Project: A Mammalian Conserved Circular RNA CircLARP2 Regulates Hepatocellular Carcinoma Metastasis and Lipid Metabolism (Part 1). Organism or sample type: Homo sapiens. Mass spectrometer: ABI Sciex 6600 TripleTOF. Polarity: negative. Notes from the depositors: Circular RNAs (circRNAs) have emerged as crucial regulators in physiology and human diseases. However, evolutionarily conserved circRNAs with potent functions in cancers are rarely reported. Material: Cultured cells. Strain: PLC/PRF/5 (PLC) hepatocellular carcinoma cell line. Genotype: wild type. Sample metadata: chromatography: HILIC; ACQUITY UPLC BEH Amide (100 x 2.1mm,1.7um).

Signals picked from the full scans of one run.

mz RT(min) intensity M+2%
265.149 16.14 3.0e5 -
1333.921 16.14 1.5e5 38
1359.937 16.16 1.1e6 41
1381.920 16.16 2.5e5 -
724.685 16.16 1.9e5 -
221.155 16.16 1.1e5 -
1436.972 16.18 3.4e5 -
1475.918 16.18 2.5e5 55
1543.910 16.18 1.6e5 41
694.675 16.18 1.4e5 -
1465.895 16.18 9.9e4 81
1471.968 16.19 1.1e6 -
1539.959 16.19 2.6e5 44
1495.966 16.19 1.8e5 -
1469.903 16.19 1.3e5 -
245.984 16.19 1.0e5 -
1533.939 16.19 1.0e5 55
1462.992 16.23 1.9e5 -
953.809 16.23 1.3e5 26
736.685 16.23 1.0e5 -
1433.951 16.25 1.3e6 46
1081.818 16.25 6.5e5 26
1501.924 16.25 3.5e5 -
1149.806 16.25 2.4e5 27
1569.927 16.25 1.4e5 39
1003.801 16.25 1.2e5 45
1492.910 16.25 1.1e5 46
1039.846 16.26 6.5e5 23
1499.999 16.26 4.2e5 -
1497.983 16.26 2.1e5 -
1107.833 16.26 1.4e5 -
238.932 16.26 1.3e5 -
452.924 16.26 1.0e5 -
1065.862 16.28 1.8e5 25
306.920 16.28 1.5e5 -
1459.970 16.30 4.1e5 -
236.106 16.30 1.8e5 -
299.920 16.30 1.3e5 -
1527.957 16.30 1.1e5 -
777.665 16.30 1.0e5 -
972.768 16.30 1.0e5 37
1369.920 16.32 2.9e5 -
1321.920 16.32 1.6e5 -
1489.937 16.34 1.0e6 35
1557.929 16.34 2.8e5 43
1463.921 16.34 2.7e5 -
1479.909 16.34 1.9e5 -
1551.906 16.34 1.9e5 45
1506.925 16.34 1.6e5 -
1457.911 16.34 1.4e5 -
1469.945 16.34 1.1e5 -
1483.920 16.35 4.5e5 46
1498.884 16.37 1.1e5 -
862.686 16.39 1.9e5 -
751.648 16.39 1.4e5 -
1466.012 16.39 1.2e5 -
820.743 16.41 2.3e5 -
712.489 16.41 1.4e5 -
846.758 16.41 1.2e5 -
847.762 16.42 1.3e5 -
1465.928 16.42 1.2e5 67
1524.900 16.42 1.2e5 89
834.759 16.42 1.0e5 -
1477.002 16.44 8.6e5 -
1509.937 16.44 3.4e5 68
1493.953 16.44 1.0e5 -
1515.954 16.46 6.9e5 49
708.690 16.46 2.1e5 -
709.694 16.46 1.7e5 -
1505.919 16.46 1.5e5 -
1583.943 16.48 1.6e5 -
1577.925 16.48 1.1e5 -
1027.846 16.50 1.5e5 -
1532.940 16.50 1.5e5 -
229.938 16.50 1.2e5 -
390.871 16.50 1.1e5 -
1541.971 16.51 4.1e5 55
1535.953 16.51 1.7e5 71
1053.863 16.51 1.3e5 30
750.701 16.51 9.7e4 -
1015.845 16.53 1.7e5 -
1361.954 16.55 5.0e5 41
1383.936 16.55 1.0e5 -
1409.951 16.57 5.6e5 -
1497.939 16.57 1.6e5 -
1503.942 16.59 3.9e5 51
1500.002 16.59 3.2e5 -
304.915 16.60 1.7e5 -
1571.942 16.60 1.5e5 48
1520.942 16.60 1.4e5 23
1523.951 16.60 1.2e5 -
1086.836 16.60 1.0e5 -
1493.926 16.60 9.8e4 99
1461.982 16.62 1.2e6 49
248.961 16.62 6.5e5 -
316.949 16.62 3.9e5 -
1529.968 16.62 3.0e5 41
820.743 16.62 2.3e5 -
378.920 16.62 2.0e5 -
384.937 16.62 1.8e5 -
1597.960 16.62 1.4e5 -
225.898 16.62 1.1e5 -
310.932 16.64 3.8e5 -
846.759 16.64 2.5e5 -
822.758 16.64 2.0e5 -
306.920 16.64 1.3e5 -
238.932 16.64 1.1e5 -
1466.022 16.66 5.6e5 44
848.774 16.66 5.3e5 19
232.932 16.66 2.1e5 -
1504.032 16.66 1.4e5 -
1489.005 16.66 1.1e5 -
1508.939 16.68 1.8e5 -
1553.929 16.68 1.1e5 -
1517.969 16.69 7.1e5 -
1398.956 16.69 7.1e5 -
1349.953 16.69 4.9e5 31
1491.953 16.69 4.6e5 41
1485.939 16.69 2.3e5 -
1579.939 16.69 1.5e5 -
1520.980 16.69 9.7e4 -
248.974 16.71 9.1e5 -
1067.877 16.71 7.6e5 28
1093.893 16.71 6.1e5 26
1041.861 16.71 3.9e5 22
1511.952 16.71 2.9e5 65
1465.941 16.75 1.4e5 60
1119.910 16.77 1.7e5 -
1537.968 16.80 1.9e5 70
1543.986 16.82 4.9e5 42
1533.947 16.82 1.4e5 -
1560.952 16.82 1.3e5 -
1585.957 16.84 1.9e5 -
1480.032 16.86 1.3e6 -
848.774 16.86 2.8e5 -
1502.016 16.86 2.7e5 -
1483.041 16.86 1.9e5 -
822.759 16.86 1.6e5 -
1611.974 16.86 1.1e5 -
1411.967 16.87 2.9e5 -
1505.963 16.87 1.5e5 -
1363.969 16.87 1.0e5 36
1437.982 16.89 7.7e5 -
1107.909 16.89 2.7e5 33
1463.999 16.91 9.2e5 49
1081.893 16.93 4.4e5 31
1531.985 16.93 2.2e5 -
1055.877 16.93 1.7e5 26
1490.021 16.93 1.4e5 -
1468.034 16.95 7.0e5 46
378.920 16.95 2.6e5 -
384.937 16.95 2.2e5 -
238.932 16.96 1.5e5 -
306.920 16.96 1.4e5 -
452.924 16.96 9.7e4 -
1493.969 17.00 4.2e5 47
1519.985 17.00 4.0e5 44
1561.961 17.00 1.5e5 49
1509.950 17.00 1.4e5 -
1587.974 17.00 1.1e5 -
1546.002 17.02 2.8e5 46
1487.953 17.02 1.3e5 -
1377.983 17.04 6.4e5 35
848.775 17.04 4.9e5 -
1513.968 17.04 1.4e5 68
233.155 17.04 1.2e5 -
1539.981 17.04 1.1e5 -
1121.925 17.05 1.3e6 30
714.505 17.05 4.4e5 -
727.513 17.05 2.8e5 -
701.497 17.05 2.3e5 -
874.790 17.05 2.2e5 -
949.753 17.05 1.4e5 -
975.769 17.05 1.2e5 -
328.048 17.05 9.8e4 -
1482.045 17.07 5.5e5 35
1189.913 17.07 2.6e5 25
1069.893 17.09 1.2e6 28
1163.897 17.09 5.2e5 27
1137.881 17.09 2.2e5 28
1085.879 17.09 1.0e5 76
1035.888 17.09 1.0e5 -
1231.884 17.11 1.2e5 37
1418.017 17.16 1.2e6 40
1445.036 17.16 8.5e5 16
1466.016 17.16 2.4e5 -
1470.049 17.18 4.3e5 37
384.937 17.18 3.5e5 -
306.920 17.18 2.3e5 -
452.925 17.18 1.8e5 -
446.908 17.18 1.3e5 -
232.915 17.18 1.1e5 -
238.932 17.20 2.2e5 -
299.920 17.20 1.6e5 -
374.908 17.20 1.2e5 -
332.923 17.20 1.2e5 -
300.903 17.20 1.2e5 -
310.932 17.21 5.9e5 -
203.060 17.21 3.0e5 -
304.915 17.21 2.1e5 -
